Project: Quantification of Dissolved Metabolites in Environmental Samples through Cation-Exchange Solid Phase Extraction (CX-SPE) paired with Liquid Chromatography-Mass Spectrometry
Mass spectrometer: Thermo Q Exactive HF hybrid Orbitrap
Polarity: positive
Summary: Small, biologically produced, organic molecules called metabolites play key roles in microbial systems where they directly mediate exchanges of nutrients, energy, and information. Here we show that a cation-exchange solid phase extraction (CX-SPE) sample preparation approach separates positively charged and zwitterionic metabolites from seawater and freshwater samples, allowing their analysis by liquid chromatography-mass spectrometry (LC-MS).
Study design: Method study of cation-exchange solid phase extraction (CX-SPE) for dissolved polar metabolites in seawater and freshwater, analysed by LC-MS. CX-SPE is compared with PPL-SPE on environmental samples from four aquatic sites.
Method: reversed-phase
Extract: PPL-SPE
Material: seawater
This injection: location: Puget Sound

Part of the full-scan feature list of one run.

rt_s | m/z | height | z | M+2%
368 | 379.176 | 1.0e5 | - | -
368 | 221.081 | 6.3e4 | - | -
369 | 288.217 | 1.1e5 | - | -
369 | 363.181 | 8.8e4 | - | -
369 | 409.186 | 7.9e4 | - | -
369 | 405.191 | 6.2e4 | - | -
369 | 178.991 | 6.7e4 | - | -
369 | 188.564 | 4.8e5 | - | -
369 | 423.202 | 6.2e4 | - | -
371 | 307.165 | 6.9e4 | - | -
371 | 163.039 | 1.1e5 | - | -
372 | 505.985 | 1.1e5 | - | -
372 | 209.154 | 8.9e4 | - | -
372 | 503.987 | 1.2e5 | - | -
372 | 201.150 | 6.9e4 | - | -
372 | 195.138 | 2.0e5 | - | -
372 | 230.175 | 8.4e4 | - | -
373 | 258.207 | 1.0e5 | - | -
374 | 221.117 | 1.2e5 | - | -
374 | 307.155 | 6.4e4 | - | -
375 | 199.030 | 3.6e5 | - | -
376 | 218.157 | 1.2e5 | - | -
376 | 203.122 | 6.6e4 | - | -
376 | 233.202 | 1.5e5 | - | -
378 | 185.117 | 1.1e5 | - | -
378 | 178.099 | 2.7e5 | - | -
378 | 203.128 | 1.7e5 | - | -
378 | 162.068 | 1.6e5 | - | -
378 | 182.581 | 9.9e4 | - | -
378 | 323.128 | 8.3e4 | - | -
378 | 235.076 | 6.7e4 | - | -
378 | 180.097 | 1.0e5 | - | -
379 | 188.564 | 4.0e5 | - | -
380 | 262.181 | 1.7e5 | 1 | -
381 | 171.102 | 6.3e4 | - | -
381 | 187.133 | 9.2e4 | - | -
381 | 213.149 | 9.4e4 | - | -
381 | 333.170 | 7.0e4 | - | -
381 | 162.555 | 6.2e4 | - | -
381 | 95.086 | 1.7e5 | - | -
382 | 198.149 | 2.8e5 | 1 | -
382 | 145.065 | 2.1e5 | - | -
382 | 157.122 | 1.7e5 | - | -
382 | 216.160 | 1.5e5 | - | -
382 | 117.070 | 1.3e5 | - | -
382 | 139.112 | 2.1e5 | - | -
382 | 258.207 | 9.3e4 | - | -
382 | 296.141 | 8.6e4 | - | -
382 | 274.202 | 6.8e4 | - | -
382 | 229.144 | 6.2e4 | - | -
383 | 265.144 | 2.7e5 | 1 | -
384 | 356.072 | 9.2e4 | - | -
384 | 328.041 | 8.5e4 | - | -
384 | 354.249 | 6.0e4 | - | -
385 | 188.564 | 4.0e5 | - | -
385 | 124.041 | 1.3e5 | - | -
387 | 188.564 | 4.0e5 | - | -
388 | 195.102 | 2.7e5 | - | -
389 | 188.564 | 3.9e5 | - | -
390 | 356.186 | 1.7e5 | 1 | -
390 | 141.127 | 1.1e5 | - | -
391 | 169.122 | 1.5e5 | - | -
391 | 187.133 | 6.1e4 | - | -
391 | 192.977 | 1.8e5 | 1 | -
391 | 213.149 | 7.5e4 | - | -
391 | 151.076 | 7.3e4 | - | -
391 | 274.202 | 6.0e4 | - | -
392 | 241.144 | 1.1e5 | - | -
392 | 240.069 | 6.0e4 | - | -
393 | 257.129 | 1.8e5 | 1 | -
393 | 188.564 | 4.0e5 | 2 | -
393 | 258.113 | 8.6e4 | - | -
393 | 190.980 | 2.9e5 | - | -
393 | 438.083 | 9.0e4 | - | -
396 | 209.154 | 1.0e5 | - | -
396 | 268.170 | 6.2e4 | - | -
397 | 194.154 | 2.0e5 | - | -
397 | 177.055 | 8.3e4 | - | -
399 | 229.144 | 1.0e5 | - | -
399 | 193.123 | 1.0e5 | - | -
399 | 274.202 | 8.2e4 | - | -
399 | 344.207 | 7.0e4 | - | -
400 | 188.564 | 4.2e5 | - | -
400 | 321.170 | 7.4e4 | - | -
400 | 211.133 | 1.0e5 | - | -
400 | 246.170 | 6.1e4 | - | -
401 | 368.265 | 1.8e5 | - | -
401 | 316.176 | 8.7e4 | - | -
401 | 111.537 | 7.4e4 | - | -
401 | 200.165 | 7.0e4 | - | -
401 | 210.205 | 9.5e4 | - | -
401 | 183.989 | 7.6e4 | - | -
401 | 267.159 | 7.4e4 | - | -
402 | 351.238 | 7.9e4 | - | -
402 | 373.220 | 1.4e5 | 1 | -
402 | 188.107 | 1.1e5 | - | -
402 | 241.144 | 9.8e4 | - | -
404 | 265.144 | 2.2e5 | 1 | -
406 | 188.564 | 4.2e5 | - | -
407 | 344.171 | 1.2e5 | - | -
